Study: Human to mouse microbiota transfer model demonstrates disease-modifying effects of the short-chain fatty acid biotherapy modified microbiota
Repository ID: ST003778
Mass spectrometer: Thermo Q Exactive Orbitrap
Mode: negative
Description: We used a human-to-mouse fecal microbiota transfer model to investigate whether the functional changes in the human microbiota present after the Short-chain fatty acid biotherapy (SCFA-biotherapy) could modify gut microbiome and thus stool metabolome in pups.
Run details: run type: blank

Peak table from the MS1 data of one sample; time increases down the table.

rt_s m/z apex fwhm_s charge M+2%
1073 457.792 4.2e4 22 - -
1073 479.781 4.0e4 28 - -
1073 435.799 3.8e4 24 - -
1073 307.869 3.3e4 33 - -
1073 304.859 1.2e5 37 - -
1073 531.255 6.1e4 72 - -
1074 357.842 8.5e4 28 - -
1074 377.839 7.1e4 32 - -
1074 385.826 6.2e4 22 - -
1074 293.865 5.4e4 33 - -
1074 428.824 3.5e4 11 - -
1075 432.816 9.8e4 33 - -
1075 471.794 5.2e4 24 - -
1075 438.808 5.1e4 33 - -
1076 622.754 4.2e4 29 - -
1076 554.754 3.2e4 31 - -
1077 366.844 1.4e5 39 - -
1077 444.799 7.4e4 31 - -
1077 354.834 6.0e4 27 - -
1077 407.816 5.1e4 28 - -
1077 574.749 4.1e4 29 - -
1077 94.974 3.9e4 11 - -
1077 524.778 3.2e4 19 - -
1078 416.842 9.6e4 42 - -
1078 449.802 4.9e4 34 - -
1078 502.786 3.6e4 14 - -
1079 510.772 7.5e4 31 1 -
1079 480.795 4.3e4 17 - -
1079 513.781 3.7e4 33 - -
1079 413.833 3.5e4 31 - -
1080 316.869 1.1e5 36 - -
1080 404.806 6.3e4 37 - -
1080 488.779 5.3e4 35 - -
1080 427.813 5.2e4 31 - -
1080 463.807 4.4e4 22 - -
1081 198.955 4.8e4 442 - -
1081 616.738 4.4e4 29 - -
1082 346.846 1.1e5 55 - -
1082 296.874 1.0e5 38 - -
1082 313.861 6.7e4 31 - -
1082 360.851 5.2e4 29 - -
1082 100.997 3.5e4 16 - -
1083 146.966 1.6e5 49 - -
1083 350.871 1.3e5 39 - -
1083 349.855 1.1e5 32 - -
1083 452.812 8.2e4 38 - -
1083 399.829 7.1e4 28 - -
1083 472.806 5.5e4 35 - -
1083 558.775 3.9e4 23 - -
1083 433.828 3.6e4 25 - -
1083 469.799 3.6e4 39 - -
1083 530.768 3.4e4 45 - -
1084 308.883 9.9e4 32 - -
1084 369.852 8.9e4 28 - -
1084 252.892 7.5e4 27 - -
1084 338.860 7.3e4 37 - -
1084 299.882 5.2e4 30 - -
1084 101.981 5.0e4 56 - -
1084 460.800 4.5e4 32 - -
1084 374.831 4.3e4 40 - -
1084 263.888 4.1e4 45 - -
1084 346.878 4.0e4 45 - -
1084 572.754 3.6e4 48 - -
1084 455.820 3.3e4 24 - -
1085 294.904 1.1e5 42 - -
1085 494.799 6.4e4 30 - -
1085 544.771 5.0e4 26 - -
1085 441.816 4.4e4 37 - -
1086 516.790 1.0e5 31 - -
1086 396.822 4.5e4 37 - -
1086 411.838 4.2e4 32 - -
1086 533.775 3.9e4 35 - -
1086 380.847 3.5e4 35 - -
1086 658.723 3.3e4 16 - -
1087 450.817 1.3e5 38 - -
1087 341.868 9.4e4 27 - -
1087 154.947 8.9e4 60 - -
1087 400.868 7.5e4 32 - -
1087 402.838 7.1e4 26 - -
1087 305.874 6.9e4 34 - -
1087 202.918 5.8e4 35 - -
1087 352.865 5.8e4 35 - -
1087 419.826 5.3e4 27 - -
1087 552.758 4.7e4 44 - -
1087 456.833 4.6e4 20 - -
1087 94.991 4.5e4 39 - -
1087 497.805 4.1e4 15 - -
1087 311.892 3.8e4 29 - -
1087 94.970 3.7e4 15 - -
1087 564.765 3.2e4 26 - -
1088 428.827 6.1e4 23 - -
1088 391.842 5.2e4 24 - -
1088 94.987 3.9e4 28 - -
1088 370.846 3.2e4 35 - -
1089 500.816 6.2e4 32 - -
1089 297.886 4.2e4 33 - -
1089 461.811 3.9e4 19 - -
1089 232.925 3.3e4 59 - -
1090 334.896 1.1e5 40 - -
1090 291.895 6.3e4 33 - -
